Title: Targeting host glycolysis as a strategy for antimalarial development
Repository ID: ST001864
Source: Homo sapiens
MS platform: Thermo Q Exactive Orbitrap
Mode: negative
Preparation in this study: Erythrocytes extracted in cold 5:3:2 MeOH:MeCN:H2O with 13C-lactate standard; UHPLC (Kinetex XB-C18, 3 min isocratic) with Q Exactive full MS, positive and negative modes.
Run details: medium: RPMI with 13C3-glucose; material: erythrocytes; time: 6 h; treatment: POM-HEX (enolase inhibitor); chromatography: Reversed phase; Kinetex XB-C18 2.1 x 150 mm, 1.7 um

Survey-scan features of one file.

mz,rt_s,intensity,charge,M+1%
136.006,91,2.7e4,-,-
240.969,91,2.7e4,-,-
611.144,91,2.3e4,-,-
135.970,91,2.1e4,-,-
194.937,91,1.9e4,-,-
112.953,91,1.9e4,-,-
118.990,91,1.7e4,-,-
114.948,91,1.5e4,-,-
189.978,91,1.3e4,-,-
168.919,91,1.2e4,-,-
175.017,91,1.1e4,-,-
94.979,92,3.1e6,1,1
178.910,92,2.7e5,-,-
117.995,92,1.1e5,-,-
93.971,92,4.7e4,-,-
109.990,92,3.5e4,-,-
163.886,92,3.3e4,-,-
95.951,92,3.3e4,-,-
210.900,92,3.1e4,-,-
105.018,92,3.0e4,-,-
125.961,92,2.8e4,-,-
95.979,92,2.6e4,-,-
152.001,92,2.5e4,-,-
255.945,92,2.0e4,-,-
254.948,92,1.6e4,-,-
176.916,92,1.4e4,-,-
217.853,92,2.4e4,-,-
214.859,93,1.3e4,-,-
216.853,94,1.1e5,-,-
213.907,94,5.1e4,-,-
196.894,94,3.0e4,-,-
147.029,94,2.1e4,-,-
214.905,94,1.5e4,-,-
60.987,94,1.4e4,-,-
116.927,95,1.7e6,-,-
180.065,95,4.0e5,1,9
158.938,95,1.2e5,-,-
288.076,95,3.3e4,-,-
306.049,95,1.8e4,-,-
553.663,95,1.2e4,-,-
118.931,95,1.2e4,-,-
307.047,95,2.5e4,-,-
146.081,95,1.3e4,-,-
246.065,95,1.2e4,-,-
196.060,95,1.2e4,-,-
83.023,96,9.8e5,-,-
133.013,96,3.4e4,-,-
130.082,96,2.0e4,-,-
135.028,98,1.2e4,-,-
75.007,98,6.1e5,-,-
83.023,99,9.8e5,-,-
112.984,99,5.1e5,-,-
136.050,99,6.5e4,-,-
161.011,99,1.5e4,-,-
373.209,99,1.4e4,-,-
96.968,101,1.4e6,-,-
60.016,104,1.4e6,-,-
85.003,104,6.8e5,-,-
91.028,104,9.0e4,-,-
136.050,104,8.3e4,-,-
178.050,104,3.4e4,-,-
60.016,106,1.2e6,-,-
94.979,106,6.2e5,-,-
60.018,108,2.4e4,-,-
138.055,111,1.5e5,1,8
136.050,111,9.0e4,-,-
134.895,111,2.1e4,-,-
83.023,112,1.1e6,-,-
96.968,112,9.2e5,-,-
85.003,112,7.6e5,-,-
98.023,112,6.6e5,-,-
112.984,112,5.0e5,-,-
74.023,112,2.2e5,-,-
60.018,112,2.4e4,-,-
182.045,112,1.4e4,-,-
60.015,114,1.4e6,-,-
75.007,114,7.2e5,-,-
91.028,114,9.0e4,-,-
68.012,115,1.4e6,-,-
83.023,115,1.1e6,-,-
68.014,118,1.9e4,-,-
60.018,119,2.2e4,-,-
112.984,121,5.2e5,-,-
136.050,121,8.5e4,-,-
83.023,122,1.0e6,-,-
89.023,125,5.8e5,-,-
74.023,126,2.2e5,-,-
102.062,126,1.2e4,-,-
68.012,126,1.4e6,-,-
83.023,126,1.1e6,-,-
134.895,126,1.9e4,-,-
60.015,127,1.3e6,-,-
136.050,130,9.1e4,-,-
83.023,130,1.2e6,-,-
85.003,130,8.1e5,-,-
75.007,130,7.6e5,-,-
98.023,130,6.8e5,-,-
72.991,130,4.5e5,-,-
60.015,131,1.3e6,-,-
60.016,135,1.2e6,-,-
68.012,135,1.4e6,-,-
75.007,135,7.0e5,-,-
68.013,137,1.7e4,-,-
112.984,138,4.9e5,-,-
60.016,140,1.2e6,-,-
85.003,141,7.6e5,-,-
98.023,141,6.8e5,-,-
96.968,141,5.2e5,-,-
147.044,141,4.0e4,-,-
246.074,141,2.1e4,-,-
134.895,141,1.5e4,-,-
60.015,143,1.3e6,-,-
68.012,143,1.3e6,-,-
196.060,144,1.2e4,-,-
68.012,148,1.4e6,-,-
60.015,148,1.4e6,1,1
164.070,148,8.3e5,1,10
75.007,148,7.4e5,-,-
74.023,148,2.3e5,-,-
91.028,148,1.0e5,-,-
137.045,148,1.3e4,-,-
85.003,149,7.9e5,-,-
180.065,149,2.8e4,-,-
60.018,152,2.4e4,-,-
68.012,153,1.4e6,-,-
83.023,153,1.1e6,-,-
74.023,155,2.3e5,-,-
60.018,155,2.2e4,-,-
68.012,156,1.4e6,-,-
83.023,156,1.2e6,-,-
75.007,156,7.4e5,-,-
136.050,156,9.6e4,-,-
134.895,156,1.7e4,-,-
60.016,162,1.2e6,-,-
83.023,164,1.1e6,-,-
74.023,165,2.3e5,-,-
61.019,165,1.5e4,-,-
83.023,166,1.1e6,-,-
91.028,166,9.9e4,-,-
60.015,168,1.4e6,1,1
136.050,169,8.9e4,-,-
60.016,170,1.3e6,1,1
68.012,170,1.2e6,-,-
60.015,173,1.3e6,-,-
68.012,173,1.2e6,-,-
60.018,175,3.4e4,-,-
83.023,176,1.1e6,-,-
85.003,176,7.5e5,-,-
83.023,177,9.7e5,-,-
